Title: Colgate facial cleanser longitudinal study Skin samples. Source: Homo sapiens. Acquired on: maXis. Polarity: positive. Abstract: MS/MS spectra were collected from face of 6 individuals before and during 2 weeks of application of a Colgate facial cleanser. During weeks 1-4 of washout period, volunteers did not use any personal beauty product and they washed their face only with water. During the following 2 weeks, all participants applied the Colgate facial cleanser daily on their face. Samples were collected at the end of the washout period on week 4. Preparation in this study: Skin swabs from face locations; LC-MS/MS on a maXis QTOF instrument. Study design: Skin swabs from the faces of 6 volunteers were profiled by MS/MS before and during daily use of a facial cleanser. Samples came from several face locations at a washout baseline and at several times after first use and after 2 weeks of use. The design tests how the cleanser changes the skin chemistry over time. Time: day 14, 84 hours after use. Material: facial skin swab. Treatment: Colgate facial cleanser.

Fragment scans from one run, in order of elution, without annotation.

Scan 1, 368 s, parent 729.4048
pic 89.0564 / 6
pic 121.0953 / 4
pic 131.0664 / 5
pic 175.1466 / 4
pic 177.1180 / 5
pic 207.0577 / 6
pic 209.1130 / 5
pic 213.1197 / 4
pic 233.1578 / 5
pic 249.0558 / 5
pic 344.1573 / 8
pic 355.2839 / 6
pic 356.2888 / 6
pic 363.1691 / 4
pic 365.1332 / 9
pic 375.2211 / 5
pic 389.2201 / 6
pic 429.3070 / 6
pic 431.0813 / 5
pic 442.2715 / 5
pic 482.1763 / 6
pic 494.3329 / 4
pic 505.3405 / 5
pic 649.4476 / 100
pic 650.4544 / 36
pic 651.4661 / 15
pic 690.3065 / 6
pic 727.4043 / 4

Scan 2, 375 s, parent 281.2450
pic 97.1035 / 26
pic 107.0886 / 13
pic 111.1159 / 20
pic 135.1123 / 8
pic 143.1055 / 14
pic 148.1201 / 19
pic 161.1355 / 18
pic 169.1141 / 18
pic 175.1429 / 22
pic 211.1658 / 16
pic 219.2117 / 20
pic 235.2079 / 12
pic 247.2259 / 10
pic 263.2321 / 33
pic 281.2430 / 100

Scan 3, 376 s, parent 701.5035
pic 89.0594 / 5
pic 133.0868 / 7
pic 144.1126 / 2
pic 161.1168 / 2
pic 165.0842 / 2
pic 167.1090 / 2
pic 175.0920 / 3
pic 177.1088 / 4
pic 178.1157 / 6
pic 199.1176 / 2
pic 200.2121 / 2
pic 221.1356 / 3
pic 227.2005 / 100
pic 228.2049 / 15
pic 254.1405 / 2
pic 281.2446 / 70
pic 282.2491 / 13
pic 283.2661 / 3
pic 287.2539 / 2
pic 354.2168 / 2
pic 361.2024 / 4
pic 362.1965 / 4
pic 406.3284 / 3
pic 491.2390 / 2
pic 685.4578 / 3
pic 699.4398 / 2
pic 701.5065 / 17

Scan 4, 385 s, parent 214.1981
pic 114.0899 / 6
pic 128.1067 / 100
pic 140.1098 / 9
pic 142.1226 / 39
pic 156.1375 / 15
pic 168.1337 / 10
pic 170.1322 / 11
pic 170.1481 / 11
pic 171.1167 / 7
pic 182.1509 / 15
pic 184.1742 / 10
pic 187.1072 / 15
pic 195.1652 / 8
pic 196.1698 / 3
pic 198.1804 / 16
pic 210.1755 / 6
pic 212.1974 / 8
pic 214.1993 / 44

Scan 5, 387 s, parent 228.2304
pic 139.1111 / 13
pic 167.1425 / 9
pic 185.0882 / 3
pic 186.9553 / 10
pic 191.1850 / 39
pic 192.1802 / 7
pic 209.1827 / 26
pic 228.2286 / 100

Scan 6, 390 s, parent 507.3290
pic 85.1008 / 6
pic 107.0849 / 6
pic 117.0945 / 6
pic 133.0833 / 8
pic 142.0907 / 4
pic 165.1245 / 3
pic 189.1572 / 4
pic 201.0740 / 6
pic 209.1216 / 5
pic 215.1949 / 5
pic 219.0610 / 4
pic 225.1492 / 3
pic 227.1579 / 6
pic 245.1109 / 3
pic 259.1172 / 5
pic 283.2699 / 3
pic 310.2638 / 3
pic 310.2880 / 4
pic 311.1974 / 4
pic 369.2918 / 10
pic 413.3488 / 3
pic 421.2291 / 4
pic 429.2343 / 5
pic 449.2568 / 16
pic 459.2047 / 5
pic 502.1169 / 4
pic 505.3285 / 3
pic 507.3313 / 100

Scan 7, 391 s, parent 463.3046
pic 98.0692 / 6
pic 98.1067 / 8
pic 99.0796 / 7
pic 107.0680 / 7
pic 111.1157 / 6
pic 143.1064 / 6
pic 151.1187 / 6
pic 162.0999 / 6
pic 177.0961 / 7
pic 195.1323 / 6
pic 245.1950 / 5
pic 290.2130 / 7
pic 319.1674 / 7
pic 319.3048 / 5
pic 325.2686 / 58
pic 326.2732 / 12
pic 327.2751 / 7
pic 377.2720 / 7
pic 405.2214 / 9
pic 405.2856 / 6
pic 421.1979 / 14
pic 422.1837 / 9
pic 422.2047 / 8
pic 423.1715 / 5
pic 439.1900 / 13
pic 447.3191 / 6
pic 447.3455 / 6
pic 463.3064 / 100

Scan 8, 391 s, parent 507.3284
pic 105.0742 / 16
pic 109.0987 / 17
pic 125.0565 / 12
pic 129.0533 / 16
pic 163.1155 / 12
pic 193.1193 / 19
pic 193.1524 / 10
pic 211.1305 / 12
pic 223.1662 / 10
pic 233.1142 / 13
pic 235.1222 / 8
pic 249.1773 / 14
pic 263.1505 / 17
pic 263.2331 / 12
pic 285.1681 / 13
pic 287.0221 / 9
pic 289.1987 / 11
pic 309.2790 / 12
pic 309.2990 / 11
pic 325.2819 / 18
pic 369.2941 / 29
pic 389.2835 / 13
pic 423.1843 / 10
pic 433.3128 / 11
pic 449.2547 / 21
pic 481.2509 / 10
pic 505.3208 / 10
pic 507.3322 / 100

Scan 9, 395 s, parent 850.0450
pic 167.1110 / 4
pic 170.0266 / 4
pic 328.9605 / 6
pic 359.9480 / 8
pic 369.2944 / 16
pic 370.3007 / 8
pic 388.9870 / 4
pic 391.9355 / 5
pic 405.2348 / 3
pic 423.2760 / 4
pic 427.2098 / 4
pic 431.9489 / 4
pic 449.2584 / 14
pic 450.2487 / 8
pic 465.2218 / 7
pic 471.2381 / 30
pic 543.9521 / 4
pic 563.9741 / 5
pic 635.9705 / 3
pic 655.9678 / 5
pic 675.9628 / 7
pic 675.9998 / 5
pic 751.5129 / 4
pic 773.5224 / 5
pic 807.9992 / 100
pic 808.9958 / 10
pic 809.9990 / 7
pic 850.0461 / 35

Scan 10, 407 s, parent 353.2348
pic 85.1009 / 16
pic 95.0869 / 16
pic 99.1117 / 11
pic 113.1300 / 8
pic 127.1516 / 13
pic 143.0036 / 11
pic 149.1059 / 13
pic 154.0574 / 11
pic 161.0105 / 10
pic 170.1956 / 14
pic 212.2518 / 14
pic 239.2405 / 11
pic 255.0831 / 7
pic 261.1800 / 4
pic 271.1949 / 13
pic 291.1148 / 18
pic 331.3051 / 15
pic 351.2601 / 100

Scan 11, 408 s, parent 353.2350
pic 95.0508 / 6
pic 102.0608 / 6
pic 123.0795 / 7
pic 141.1653 / 7
pic 194.1227 / 5
pic 195.0679 / 5
pic 238.1115 / 6
pic 282.0899 / 7
pic 295.2397 / 5
pic 314.2638 / 19
pic 329.1404 / 6
pic 331.3023 / 5
pic 335.2830 / 6
pic 337.2764 / 6
pic 351.2503 / 100

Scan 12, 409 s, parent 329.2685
pic 75.0415 / 20
pic 97.0979 / 17
pic 109.0965 / 18
pic 121.1040 / 31
pic 125.1357 / 26
pic 149.1306 / 30
pic 164.1517 / 18
pic 185.1508 / 18
pic 189.1613 / 18
pic 191.1785 / 18
pic 193.0521 / 22
pic 195.0242 / 18
pic 211.1053 / 19
pic 219.2088 / 22
pic 237.2251 / 100
pic 237.8278 / 5
pic 252.0065 / 17
pic 254.9977 / 17
pic 255.2255 / 31
pic 311.1880 / 21
pic 311.2596 / 55

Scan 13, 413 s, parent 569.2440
pic 87.0499 / 4
pic 95.0834 / 4
pic 133.0831 / 4
pic 175.0994 / 4
pic 205.0178 / 5
pic 221.1414 / 6
pic 249.0342 / 4
pic 257.2481 / 4
pic 283.2581 / 14
pic 311.3051 / 6
pic 313.1748 / 5
pic 331.1677 / 4
pic 371.2291 / 9
pic 372.2390 / 4
pic 375.2214 / 5
pic 401.2390 / 14
pic 403.2307 / 4
pic 415.2964 / 4
pic 419.2340 / 4
pic 445.2582 / 23
pic 487.2873 / 12
pic 489.2847 / 100
pic 490.2896 / 40
pic 491.2706 / 4
pic 491.3016 / 9
pic 492.2854 / 6
pic 553.4360 / 7
pic 569.2390 / 69

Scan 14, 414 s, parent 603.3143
pic 89.0602 / 1
pic 131.0708 / 1
pic 133.0860 / 2
pic 177.1111 / 2
pic 195.0598 / 1
pic 197.2238 / 1
pic 221.0753 / 1
pic 221.1403 / 1
pic 239.0867 / 1
pic 239.1529 / 1
pic 241.2510 / 1
pic 265.1066 / 1
pic 283.1666 / 1
pic 285.2791 / 2
pic 301.0893 / 1
pic 327.2013 / 2
pic 329.3076 / 1
pic 479.4030 / 1
pic 483.3647 / 7
pic 484.3709 / 1
pic 499.3652 / 1
pic 515.2558 / 1
pic 523.3646 / 2
pic 523.4214 / 23
pic 524.4238 / 8
pic 525.4317 / 2
pic 603.3151 / 100

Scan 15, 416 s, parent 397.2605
pic 89.0609 / 8
pic 107.0466 / 2
pic 107.0701 / 100
pic 108.0743 / 9
pic 109.1021 / 2
pic 141.1627 / 3
pic 187.0274 / 13
pic 189.0262 / 2
pic 296.2935 / 5
pic 317.3013 / 8
pic 318.3101 / 2
pic 397.2569 / 3

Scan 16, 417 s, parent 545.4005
pic 95.0825 / 8
pic 97.0575 / 6
pic 115.0763 / 8
pic 133.0863 / 7
pic 174.1440 / 8
pic 199.1180 / 5
pic 217.1564 / 8
pic 219.1200 / 5
pic 220.1814 / 9
pic 245.0450 / 5
pic 259.1626 / 6
pic 263.0430 / 29
pic 264.0508 / 13
pic 266.1523 / 6
pic 300.2018 / 5
pic 311.2879 / 6
pic 319.1049 / 24
pic 320.1099 / 8
pic 375.1771 / 47
pic 405.3589 / 5
pic 431.2298 / 35
pic 432.2329 / 5
pic 433.2442 / 7
pic 487.2990 / 52
pic 488.2977 / 22
pic 493.3847 / 8
pic 543.3061 / 9
pic 545.4014 / 100

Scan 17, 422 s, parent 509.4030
pic 89.0597 / 37
pic 133.0836 / 51
pic 175.0945 / 18
pic 177.1131 / 100
pic 201.1492 / 15
pic 221.1371 / 35
pic 237.1248 / 15
pic 239.1463 / 27
pic 247.2144 / 20
pic 255.2305 / 85
pic 256.2286 / 22
pic 266.1613 / 18
pic 271.2603 / 51
pic 276.1611 / 15
pic 277.1162 / 18
pic 283.0647 / 16
pic 283.1765 / 20
pic 315.2885 / 33
pic 327.2074 / 46
pic 328.1980 / 27
pic 329.2053 / 15
pic 329.2674 / 15
pic 421.3469 / 22
pic 427.3353 / 53
pic 431.1813 / 19
pic 437.2332 / 14
pic 455.3625 / 14
pic 493.3687 / 19

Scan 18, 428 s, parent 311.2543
pic 95.0848 / 34
pic 109.1029 / 30
pic 133.0632 / 47
pic 143.0730 / 40
pic 155.1487 / 16
pic 257.2488 / 28
pic 276.7859 / 11
pic 291.1936 / 38
pic 309.1490 / 37
pic 311.2505 / 100

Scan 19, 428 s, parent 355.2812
pic 95.0145 / 21
pic 99.0528 / 20
pic 167.1842 / 21
pic 189.1232 / 8
pic 199.1735 / 14
pic 227.1726 / 16
pic 229.1889 / 15
pic 240.0851 / 8
pic 259.2051 / 10
pic 263.2409 / 12
pic 313.2851 / 10
pic 320.3419 / 11
pic 331.3047 / 39
pic 333.2951 / 23
pic 338.3394 / 21
pic 353.2677 / 92
pic 355.2784 / 100

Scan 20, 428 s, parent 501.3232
pic 85.1043 / 2
pic 89.0577 / 3
pic 95.0864 / 3
pic 101.0706 / 3
pic 117.0962 / 3
pic 123.0821 / 3
pic 133.0852 / 5
pic 151.0952 / 20
pic 177.1136 / 7
pic 195.1231 / 16
pic 231.0496 / 7
pic 231.1315 / 3
pic 243.1017 / 2
pic 255.2299 / 3
pic 275.0710 / 5
pic 285.2864 / 3
pic 293.2025 / 3
pic 313.2765 / 4
pic 361.3286 / 100
pic 362.3359 / 30
pic 363.3361 / 4
pic 405.3545 / 8
pic 406.3607 / 6
pic 422.3763 / 12
pic 423.2478 / 5
pic 477.1780 / 3
pic 484.3905 / 3
pic 501.3205 / 7

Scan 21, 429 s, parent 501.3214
pic 99.1186 / 4
pic 133.0831 / 6
pic 134.0894 / 6
pic 139.1454 / 3
pic 141.0519 / 3
pic 141.1624 / 4
pic 151.0952 / 22
pic 152.0991 / 2
pic 165.1302 / 2
pic 166.9604 / 2
pic 181.0503 / 4
pic 183.1006 / 2
pic 195.1231 / 6
pic 209.0067 / 3
pic 232.0533 / 2
pic 249.1472 / 2
pic 293.1857 / 3
pic 361.3307 / 100
pic 362.3329 / 18
pic 363.3330 / 4
pic 405.3530 / 7
pic 406.3579 / 5
pic 419.2736 / 3
pic 422.3784 / 3
pic 423.2527 / 4
pic 441.2891 / 3
pic 499.3696 / 2

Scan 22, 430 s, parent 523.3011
pic 177.1162 / 2
pic 383.3119 / 100
pic 384.3169 / 19
pic 385.3168 / 3
pic 463.2702 / 57
pic 464.2787 / 9
pic 465.2681 / 7

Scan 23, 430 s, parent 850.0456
pic 177.1147 / 5
pic 225.9204 / 4
pic 245.9329 / 5
pic 253.1545 / 4
pic 263.1224 / 5
pic 283.2630 / 12
pic 309.2009 / 5
pic 383.3063 / 11
pic 427.3644 / 6
pic 431.9502 / 5
pic 432.9400 / 5
pic 438.2142 / 5
pic 451.2041 / 4
pic 451.9499 / 5
pic 463.2731 / 8
pic 464.2729 / 5
pic 486.2604 / 7
pic 487.2426 / 6
pic 563.9692 / 11
pic 583.9747 / 8
pic 675.9855 / 19
pic 808.0023 / 100
pic 809.0057 / 16
pic 810.0081 / 5
pic 811.0186 / 5
pic 847.5312 / 5
pic 847.5704 / 6
pic 850.0449 / 29

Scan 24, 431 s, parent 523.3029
pic 383.3135 / 100
pic 384.3167 / 24
pic 385.3199 / 2
pic 463.2681 / 51
pic 464.2718 / 12
pic 465.2750 / 5
pic 485.2518 / 5
pic 521.3840 / 3

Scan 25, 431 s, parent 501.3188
pic 89.0586 / 6
pic 91.0564 / 3
pic 95.0864 / 3
pic 107.0681 / 4
pic 115.0770 / 2
pic 127.1502 / 3
pic 133.0815 / 4
pic 135.1011 / 4
pic 151.0951 / 10
pic 173.0257 / 3
pic 195.1255 / 3
pic 196.1228 / 3
pic 211.2411 / 3
pic 243.1721 / 2
pic 321.2450 / 3
pic 361.3312 / 100
pic 362.3345 / 26
pic 363.3325 / 3
pic 376.1337 / 2
pic 397.2460 / 3
pic 405.3537 / 4
pic 419.2686 / 3
pic 419.3649 / 3
pic 420.3760 / 3
pic 421.2339 / 3
pic 441.2975 / 3
pic 443.2755 / 3
pic 499.3215 / 3

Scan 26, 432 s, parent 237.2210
pic 81.0684 / 10
pic 95.0578 / 10
pic 97.0976 / 9
pic 111.0818 / 7
pic 121.0937 / 2
pic 163.0751 / 12
pic 181.0847 / 8
pic 192.0728 / 4
pic 197.0307 / 8
pic 219.2075 / 26
pic 237.2179 / 100

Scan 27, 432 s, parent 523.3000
pic 257.2470 / 2
pic 361.3367 / 3
pic 383.3108 / 100
pic 384.3141 / 28
pic 385.3128 / 7
pic 441.3580 / 4
pic 463.2715 / 62
pic 464.2743 / 20
pic 465.2784 / 4
pic 474.4188 / 2
pic 480.2174 / 2
pic 485.2386 / 2
pic 520.3391 / 2

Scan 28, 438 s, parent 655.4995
pic 117.0863 / 9
pic 127.1526 / 19
pic 133.0850 / 67
pic 152.0715 / 12
pic 161.1138 / 8
pic 175.0943 / 31
pic 177.0891 / 8
pic 177.1163 / 29
pic 197.2251 / 14
pic 205.1967 / 10
pic 221.1339 / 30
pic 241.2599 / 9
pic 263.1517 / 9
pic 265.1658 / 18
pic 283.1723 / 9
pic 283.2595 / 24
pic 285.2722 / 37
pic 309.1847 / 13
pic 327.1995 / 15
pic 329.2985 / 22
pic 353.2129 / 10
pic 427.3405 / 14
pic 454.3763 / 8
pic 459.2794 / 34
pic 471.3725 / 11
pic 625.4467 / 9
pic 652.4355 / 10
pic 655.4914 / 100

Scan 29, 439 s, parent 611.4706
pic 89.0567 / 13
pic 117.0882 / 9
pic 133.0845 / 18
pic 167.0685 / 5
pic 177.1128 / 29
pic 197.2286 / 9
pic 219.1320 / 5
pic 221.1356 / 16
pic 222.1406 / 10
pic 265.1630 / 6
pic 283.1773 / 10
pic 283.2636 / 9
pic 284.2724 / 6
pic 285.2785 / 9
pic 286.2827 / 6
pic 309.1846 / 5
pic 311.2201 / 5
pic 327.1965 / 13
pic 329.3022 / 20
pic 345.2294 / 5
pic 373.3222 / 5
pic 415.2458 / 24
pic 416.2673 / 9
pic 427.3286 / 10
pic 471.3613 / 31
pic 472.3629 / 15
pic 567.4471 / 5
pic 611.4648 / 100

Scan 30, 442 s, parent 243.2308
pic 103.0769 / 22
pic 117.0909 / 6
pic 139.1134 / 5
pic 149.0936 / 8
pic 153.1262 / 8
pic 187.1671 / 9
pic 235.2397 / 6
pic 243.2290 / 100

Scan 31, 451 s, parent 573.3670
pic 107.0720 / 5
pic 117.0884 / 5
pic 136.0895 / 4
pic 141.1704 / 7
pic 177.1134 / 13
pic 181.0965 / 5
pic 199.1429 / 5
pic 211.2431 / 5
pic 213.1116 / 6
pic 241.1553 / 6
pic 275.1557 / 4
pic 279.1707 / 4
pic 283.1715 / 38
pic 299.2950 / 22
pic 309.2136 / 4
pic 311.2977 / 15
pic 327.2845 / 6
pic 341.2224 / 6
pic 343.3246 / 4
pic 373.2363 / 6
pic 493.3396 / 5
pic 493.4144 / 100
pic 494.4033 / 33
pic 495.4043 / 5
pic 511.4234 / 5
pic 512.4144 / 7
pic 571.3358 / 7
pic 571.3812 / 7

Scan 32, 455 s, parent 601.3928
pic 99.0803 / 3
pic 117.0871 / 8
pic 141.0959 / 3
pic 177.1168 / 5
pic 177.1581 / 2
pic 189.0056 / 2
pic 207.0677 / 4
pic 229.1613 / 4
pic 287.1448 / 2
pic 298.1860 / 2
pic 301.1306 / 3
pic 305.1696 / 2
pic 319.1264 / 3
pic 327.2366 / 2
pic 345.1512 / 4
pic 363.1571 / 4
pic 367.2253 / 2
pic 388.2349 / 2
pic 399.2404 / 2
pic 409.2480 / 2
pic 426.2295 / 3
pic 439.3602 / 2
pic 515.3853 / 3
pic 543.3906 / 5
pic 546.3968 / 2
pic 598.5380 / 2
pic 599.4156 / 2
pic 601.3921 / 100

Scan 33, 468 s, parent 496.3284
pic 80.9487 / 9
pic 89.0551 / 6
pic 109.0629 / 8
pic 133.0855 / 8
pic 150.1329 / 6
pic 170.0581 / 6
pic 173.0739 / 6
pic 177.0868 / 6
pic 177.1086 / 20
pic 178.1174 / 14
pic 193.1603 / 9
pic 221.1358 / 11
pic 239.1071 / 8
pic 239.2412 / 8
pic 268.2814 / 7
pic 279.2545 / 7
pic 313.2694 / 9
pic 353.1890 / 8
pic 374.2185 / 8
pic 414.3022 / 6
pic 421.2380 / 16
pic 451.3770 / 9
pic 478.2843 / 7
pic 480.3929 / 7
pic 493.3863 / 7
pic 493.8514 / 9
pic 494.3583 / 11
pic 496.3252 / 100

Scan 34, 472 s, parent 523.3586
pic 125.0628 / 32
pic 135.0436 / 16
pic 183.2060 / 25
pic 269.1237 / 18
pic 269.2584 / 14
pic 283.1667 / 10
pic 283.2546 / 16
pic 295.2984 / 18
pic 305.2035 / 15
pic 315.2862 / 24
pic 327.1900 / 9
pic 348.2717 / 9
pic 356.2317 / 16
pic 421.2511 / 12
pic 441.3599 / 22
pic 442.3310 / 8
pic 449.2511 / 9
pic 483.3615 / 12
pic 521.3490 / 8
pic 523.3523 / 100

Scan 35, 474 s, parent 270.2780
pic 113.0595 / 66
pic 173.1334 / 100
pic 189.9992 / 41
pic 223.1816 / 55
pic 229.2137 / 41
pic 254.2449 / 45

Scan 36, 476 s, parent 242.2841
pic 135.1104 / 8
pic 242.2858 / 100

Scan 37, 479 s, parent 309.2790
pic 107.0875 / 89
pic 131.8952 / 42
pic 150.1391 / 63
pic 162.1334 / 57
pic 247.0270 / 87
pic 251.1193 / 46
pic 269.2664 / 47
pic 270.2948 / 53
pic 291.1554 / 65
pic 291.2704 / 27
pic 293.2910 / 42
pic 309.2753 / 100

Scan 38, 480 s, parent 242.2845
pic 242.2837 / 100

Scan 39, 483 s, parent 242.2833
pic 196.1644 / 3
pic 219.0037 / 8
pic 242.2815 / 100

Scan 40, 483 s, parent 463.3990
pic 137.0614 / 18
pic 137.0994 / 21
pic 173.1414 / 14
pic 177.0834 / 19
pic 177.1117 / 15
pic 227.1193 / 15
pic 233.2323 / 19
pic 237.1049 / 22
pic 239.1506 / 50
pic 267.2777 / 5
pic 269.2751 / 15
pic 270.2823 / 9
pic 271.2603 / 16
pic 309.1194 / 12
pic 311.2836 / 26
pic 312.3044 / 12
pic 331.3028 / 15
pic 332.2745 / 15
pic 355.2955 / 10
pic 357.3262 / 16
pic 381.1356 / 13
pic 391.3063 / 10
pic 398.3329 / 22
pic 400.3485 / 10
pic 416.3624 / 26
pic 460.3221 / 12
pic 463.4054 / 100

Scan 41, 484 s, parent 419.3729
pic 89.0555 / 34
pic 111.0814 / 30
pic 111.1140 / 34
pic 133.0849 / 37
pic 155.0104 / 44
pic 177.1128 / 47
pic 191.1019 / 47
pic 195.1203 / 100
pic 196.1293 / 23
pic 197.1269 / 7
pic 255.1845 / 20
pic 258.1857 / 35
pic 261.1447 / 28
pic 267.2643 / 39
pic 304.1599 / 39
pic 304.2345 / 34
pic 309.1151 / 51
pic 311.2710 / 41
pic 339.2811 / 33
pic 365.3050 / 44
pic 381.8985 / 10
pic 381.9216 / 9
pic 385.2343 / 26
pic 398.2118 / 40
pic 417.3650 / 45

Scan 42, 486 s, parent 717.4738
pic 127.0740 / 3
pic 133.0929 / 4
pic 177.1306 / 3
pic 193.0983 / 4
pic 205.1203 / 3
pic 250.1651 / 5
pic 253.2839 / 4
pic 270.1990 / 3
pic 281.2155 / 4
pic 305.1756 / 3
pic 317.1742 / 3
pic 341.3376 / 4
pic 351.2039 / 3
pic 364.2724 / 4
pic 375.2043 / 3
pic 407.1895 / 7
pic 417.2246 / 3
pic 515.3315 / 3
pic 542.3643 / 3
pic 555.3832 / 4
pic 602.3749 / 4
pic 647.3661 / 3
pic 659.4778 / 6
pic 660.4738 / 5
pic 683.3954 / 3
pic 685.4813 / 3
pic 715.4942 / 3
pic 717.4758 / 100

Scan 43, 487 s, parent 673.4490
pic 95.0882 / 8
pic 99.0455 / 6
pic 169.0891 / 8
pic 217.1061 / 7
pic 244.1283 / 6
pic 275.1042 / 5
pic 279.2123 / 10
pic 283.1757 / 9
pic 299.2357 / 7
pic 329.2076 / 8
pic 335.1917 / 5
pic 349.2744 / 5
pic 363.1637 / 5
pic 364.1599 / 6
pic 367.2164 / 8
pic 412.3782 / 6
pic 441.2139 / 5
pic 467.3766 / 13
pic 483.3726 / 6
pic 501.3310 / 6
pic 555.4178 / 11
pic 595.4408 / 9
pic 607.3652 / 5
pic 631.9407 / 6
pic 655.5558 / 7
pic 670.4355 / 6
pic 671.4266 / 9
pic 673.4460 / 100

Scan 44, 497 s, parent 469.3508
pic 109.0990 / 6
pic 117.0900 / 9
pic 155.1066 / 6
pic 171.1137 / 5
pic 179.1787 / 4
pic 216.0984 / 10
pic 240.1982 / 5
pic 243.1842 / 5
pic 309.2913 / 6
pic 337.1908 / 3
pic 351.3065 / 5
pic 409.2311 / 8
pic 409.3489 / 12
pic 409.3851 / 6
pic 431.3807 / 5
pic 449.3979 / 9
pic 466.8443 / 7
pic 467.3784 / 20
pic 467.8235 / 9
pic 469.3535 / 100

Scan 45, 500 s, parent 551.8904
pic 89.0593 / 27
pic 133.0857 / 26
pic 166.0857 / 10
pic 177.1094 / 25
pic 188.1031 / 20
pic 210.1183 / 9
pic 232.1298 / 18
pic 239.1510 / 11
pic 254.1404 / 25
pic 276.1523 / 12
pic 283.1708 / 12
pic 298.1688 / 12
pic 331.1772 / 12
pic 333.1921 / 11
pic 341.3411 / 17
pic 358.2700 / 16
pic 377.2143 / 21
pic 380.2828 / 13
pic 417.2356 / 18
pic 417.7379 / 16
pic 481.2567 / 15
pic 521.3611 / 16
pic 521.8646 / 15
pic 525.2913 / 13
pic 543.3795 / 100
pic 543.8810 / 37
pic 544.3793 / 17
pic 551.8896 / 100

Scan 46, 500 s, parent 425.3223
pic 105.0670 / 6
pic 135.1136 / 8
pic 137.0956 / 7
pic 173.1355 / 7
pic 187.1145 / 6
pic 189.0885 / 6
pic 215.1731 / 5
pic 219.1668 / 5
pic 231.2153 / 7
pic 241.1901 / 5
pic 242.2059 / 6
pic 283.2228 / 5
pic 301.2445 / 4
pic 311.1182 / 6
pic 321.1481 / 5
pic 324.3190 / 18
pic 389.3336 / 5
pic 407.3655 / 5
pic 423.1980 / 3
pic 423.2656 / 4
pic 423.3660 / 10
pic 425.3265 / 100

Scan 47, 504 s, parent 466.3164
pic 87.0421 / 4
pic 89.0603 / 6
pic 96.0878 / 2
pic 97.0976 / 2
pic 99.1149 / 3
pic 117.0874 / 2
pic 133.0850 / 14
pic 133.1106 / 2
pic 135.1185 / 2
pic 155.0988 / 3
pic 173.0823 / 2
pic 177.1120 / 11
pic 178.1175 / 5
pic 195.1179 / 2
pic 195.1326 / 2
pic 243.1523 / 2
pic 265.1656 / 3
pic 283.1773 / 3
pic 309.2012 / 3
pic 329.1905 / 3
pic 340.2217 / 2
pic 390.3164 / 2
pic 415.2532 / 3
pic 416.2544 / 3
pic 429.3038 / 2
pic 437.2310 / 2
pic 463.8354 / 2
pic 466.3145 / 100

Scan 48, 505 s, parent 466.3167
pic 89.0543 / 6
pic 95.0825 / 10
pic 133.0934 / 11
pic 151.0990 / 11
pic 169.0853 / 6
pic 177.1053 / 6
pic 184.1210 / 3
pic 191.1123 / 12
pic 195.1403 / 6
pic 200.0588 / 5
pic 219.1167 / 5
pic 223.1194 / 8
pic 227.1146 / 3
pic 239.1434 / 7
pic 249.2257 / 14
pic 262.1909 / 5
pic 267.1893 / 7
pic 277.1588 / 8
pic 279.2257 / 10
pic 295.2922 / 5
pic 385.2598 / 4
pic 401.2052 / 6
pic 419.2324 / 8
pic 425.2297 / 5
pic 435.2090 / 4
pic 437.2161 / 7
pic 464.3112 / 6
pic 466.3199 / 100

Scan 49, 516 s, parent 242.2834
pic 241.1044 / 13
pic 242.1779 / 8
pic 242.2852 / 100

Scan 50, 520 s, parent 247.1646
pic 124.0863 / 100
pic 230.1847 / 13
pic 247.1614 / 64

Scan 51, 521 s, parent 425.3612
pic 97.0949 / 28
pic 101.0957 / 43
pic 109.0995 / 13
pic 112.0808 / 32
pic 125.1279 / 45
pic 183.0661 / 21
pic 210.1490 / 29
pic 226.1420 / 17
pic 226.2140 / 65
pic 227.2174 / 30
pic 231.2068 / 12
pic 241.1983 / 20
pic 244.2218 / 29
pic 248.2461 / 22
pic 271.1238 / 32
pic 293.0800 / 15
pic 297.2527 / 17
pic 323.1880 / 25
pic 324.3133 / 43
pic 343.2886 / 21
pic 350.1796 / 28
pic 353.3005 / 16
pic 361.9909 / 20
pic 407.3537 / 29
pic 423.2021 / 32
pic 423.3239 / 28
pic 423.3992 / 61
pic 425.3578 / 100
